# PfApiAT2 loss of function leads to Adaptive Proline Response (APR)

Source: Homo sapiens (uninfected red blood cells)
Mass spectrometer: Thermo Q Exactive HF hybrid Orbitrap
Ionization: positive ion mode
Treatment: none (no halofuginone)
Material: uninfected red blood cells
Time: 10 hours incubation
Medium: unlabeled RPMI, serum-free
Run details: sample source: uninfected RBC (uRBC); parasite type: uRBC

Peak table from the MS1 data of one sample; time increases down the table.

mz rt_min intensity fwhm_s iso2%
77.038 0.38 3.7e5 1 -
212.074 0.38 1.0e6 1 18
236.071 0.38 7.1e5 1 -
101.071 0.38 6.9e5 1 -
210.058 0.38 3.9e5 1 -
116.082 0.38 3.6e5 1 -
117.066 0.38 2.4e5 1 -
124.087 0.38 2.4e6 1 -
196.169 0.38 1.3e6 85 -
118.065 0.38 1.3e6 7 -
75.100 0.38 1.2e6 5 -
163.133 0.38 1.2e6 8 -
130.159 0.38 9.1e5 73 -
100.112 0.38 4.0e5 3 -
107.070 0.38 2.7e5 2 -
103.131 0.38 2.7e5 12 -
82.945 0.38 2.6e5 1 -
104.107 0.39 7.7e5 8 -
90.977 0.39 2.8e5 2 -
102.128 0.43 2.5e6 8 -
114.092 0.46 3.1e5 10 -
520.509 0.49 2.9e5 4 -
75.100 0.49 5.3e5 2 -
163.133 0.55 1.0e6 5 -
144.982 0.56 3.9e5 75 -
616.175 0.58 2.4e5 2 -
346.222 0.58 2.3e5 48 -
296.045 0.59 1.1e6 37 -
100.076 0.59 3.2e5 13 -
100.076 0.67 3.4e5 5 -
163.133 0.70 1.1e6 5 -
100.076 0.70 3.6e5 2 -
158.027 0.75 2.8e6 3 -
100.076 0.75 3.8e5 3 -
616.175 0.76 2.3e5 3 -
163.133 0.81 1.1e6 4 -
616.175 0.88 4.1e5 2 -
158.027 0.92 2.7e6 2 -
100.076 0.94 4.4e5 12 -
163.133 0.96 1.1e6 9 -
265.003 0.96 3.6e5 35 -
185.114 0.98 3.6e5 2 -
272.969 0.98 3.9e5 37 -
250.987 0.99 1.1e6 35 -
100.076 1.00 4.3e5 3 -
163.133 1.03 1.1e6 2 -
163.133 1.04 1.1e6 1 -
114.092 1.05 4.0e5 68 -
100.076 1.06 4.5e5 5 -
74.096 1.09 2.7e6 21 -
100.076 1.13 4.2e5 2 -
616.175 1.14 4.2e5 1 -
237.960 1.16 3.0e5 9 -
215.978 1.17 1.2e6 9 9
355.063 1.17 4.9e5 7 -
369.351 1.19 5.3e5 5 5
171.149 1.25 4.9e5 80 -
616.175 1.25 3.0e5 2 -
164.092 1.27 3.1e5 62 -
100.076 1.28 4.3e5 5 -
123.081 1.29 4.3e5 51 -
163.133 1.34 1.1e6 18 2
146.081 1.34 2.8e5 56 -
265.003 1.36 6.8e5 21 -
195.088 1.37 2.3e5 74 -
230.140 1.38 4.9e5 75 -
100.076 1.38 4.8e5 19 -
158.154 1.38 4.0e5 62 -
616.175 1.40 3.0e5 2 -
185.114 1.41 3.4e5 4 -
163.133 1.42 1.1e6 5 -
250.987 1.44 1.5e6 29 -
616.175 1.44 4.4e5 1 -
272.969 1.45 3.3e5 28 -
197.081 1.60 3.0e5 4 -
759.220 1.61 3.8e5 4 41
73.715 1.61 5.1e5 2 -
647.458 1.62 1.2e6 3 -
758.219 1.62 5.0e5 4 -
684.201 1.62 4.9e5 4 45
774.279 1.62 2.5e5 5 -
73.827 1.63 3.7e5 2 -
708.510 1.64 2.2e6 3 12
680.478 1.64 2.0e6 4 10
73.716 1.64 9.4e5 2 -
610.183 1.64 9.0e5 3 38
685.433 1.64 2.6e5 4 -
536.165 1.64 1.0e6 4 31
73.714 1.65 3.6e5 2 -
666.462 1.65 4.0e5 4 -
219.174 1.65 2.8e5 4 -
72.702 1.66 4.0e5 1 -
662.587 1.66 2.7e5 4 20
370.354 1.66 2.4e5 7 -
682.361 1.66 6.7e5 4 10
70.810 1.66 5.9e5 1 -
433.331 1.67 2.8e5 3 -
71.085 1.67 1.4e6 1 -
419.315 1.67 1.1e6 4 -
447.346 1.67 7.9e5 4 8
